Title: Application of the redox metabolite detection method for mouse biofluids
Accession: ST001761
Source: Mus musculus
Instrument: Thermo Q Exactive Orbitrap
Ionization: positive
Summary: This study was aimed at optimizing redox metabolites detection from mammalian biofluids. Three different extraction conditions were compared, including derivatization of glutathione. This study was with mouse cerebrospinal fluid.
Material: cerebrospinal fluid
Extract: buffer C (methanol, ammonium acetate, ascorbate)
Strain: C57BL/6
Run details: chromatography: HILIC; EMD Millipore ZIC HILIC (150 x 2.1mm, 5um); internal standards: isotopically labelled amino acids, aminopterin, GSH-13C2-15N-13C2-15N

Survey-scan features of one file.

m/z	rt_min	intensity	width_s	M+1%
234.077	8.60	5.5e5	23	9
123.040	8.63	1.9e5	47	-
274.092	8.65	3.0e5	20	12
354.076	8.65	1.3e5	15	-
74.096	8.68	7.6e6	23	-
310.113	8.68	6.8e5	15	12
118.079	8.68	6.8e5	6	-
332.094	8.68	5.8e5	17	13
292.102	8.68	2.6e5	17	15
652.250	8.68	1.4e5	12	-
463.144	8.70	4.0e5	12	22
294.109	8.73	3.9e5	15	15
302.070	8.73	1.7e5	23	-
306.029	8.73	1.2e5	21	-
441.162	8.75	6.7e7	14	21
120.065	8.75	1.8e6	19	6
307.026	8.75	4.4e5	21	-
391.101	8.75	3.7e5	18	15
175.072	8.75	3.6e5	12	12
312.120	8.75	2.3e5	14	17
178.058	8.75	2.2e5	12	-
74.060	8.75	2.1e5	18	-
351.158	8.75	1.6e5	12	-
390.105	8.75	1.2e5	15	-
125.076	8.78	7.2e5	21	-
572.232	8.78	2.0e5	9	-
187.070	8.78	1.7e5	12	-
90.055	8.83	7.0e5	6	-
379.071	8.85	1.5e5	12	-
395.049	8.85	1.2e5	9	-
156.077	8.88	1.3e7	18	6
165.088	8.88	1.2e7	16	-
118.079	8.88	1.7e6	12	-
73.065	8.88	9.9e5	47	-
110.071	8.88	6.3e5	18	10
164.085	8.88	5.6e5	16	-
221.003	8.88	4.7e5	10	-
164.091	8.88	2.5e5	13	-
106.086	8.88	1.4e5	21	-
157.074	8.88	1.3e5	16	-
132.077	8.90	4.1e7	16	0
232.042	8.90	3.6e6	39	6
133.080	8.90	1.5e6	16	9
230.027	8.90	6.7e5	16	-
219.995	8.90	6.5e5	12	-
104.071	8.90	5.0e5	105	-
133.074	8.90	3.7e5	16	-
114.066	8.90	2.3e5	16	-
298.039	8.90	2.2e5	13	-
281.029	8.90	2.2e5	12	-
302.994	8.90	1.9e5	9	-
403.044	8.90	1.7e5	10	-
255.145	8.90	1.6e5	15	-
387.070	8.93	1.5e6	13	14
386.073	8.93	4.3e5	12	-
203.052	8.95	5.2e6	13	7
73.065	8.95	9.3e5	9	-
147.076	8.95	8.8e5	4	-
130.050	8.95	7.2e5	4	-
244.079	8.95	4.3e5	12	-
382.114	8.95	4.0e5	16	-
333.086	8.95	1.5e5	16	-
132.070	8.95	1.2e5	13	-
74.096	8.98	7.4e6	12	-
132.071	8.98	3.0e5	13	-
233.026	8.98	1.7e5	16	-
132.081	8.98	1.6e5	16	-
90.055	9.00	1.9e6	15	4
258.110	9.00	9.2e5	13	10
209.077	9.00	2.2e5	103	-
351.055	9.00	1.3e5	21	-
199.021	9.03	2.5e7	16	7
383.038	9.03	1.0e7	18	14
148.060	9.03	3.2e6	22	5
382.042	9.03	2.4e6	19	-
192.050	9.03	1.6e6	21	-
174.040	9.03	1.2e6	36	8
375.053	9.03	1.1e6	16	18
373.037	9.03	8.9e5	18	13
399.012	9.03	6.4e5	21	15
210.061	9.03	4.4e5	19	-
94.062	9.03	4.0e5	13	-
214.995	9.03	4.0e5	18	-
461.016	9.03	3.8e5	16	-
240.047	9.03	3.7e5	15	-
156.029	9.03	1.8e5	19	-
180.086	9.03	1.7e5	21	-
166.071	9.03	1.7e5	19	-
398.016	9.03	1.5e5	19	-
173.056	9.03	1.4e5	30	-
198.097	9.03	1.4e5	31	-
276.998	9.05	1.9e6	18	5
191.066	9.05	2.8e5	37	-
575.035	9.05	1.5e5	22	-
141.018	9.08	2.3e6	9	7
368.082	9.08	4.5e5	21	19
237.006	9.08	4.1e5	18	-
743.089	9.08	3.5e5	16	29
146.045	9.08	2.6e5	16	-
159.029	9.08	2.1e5	15	-
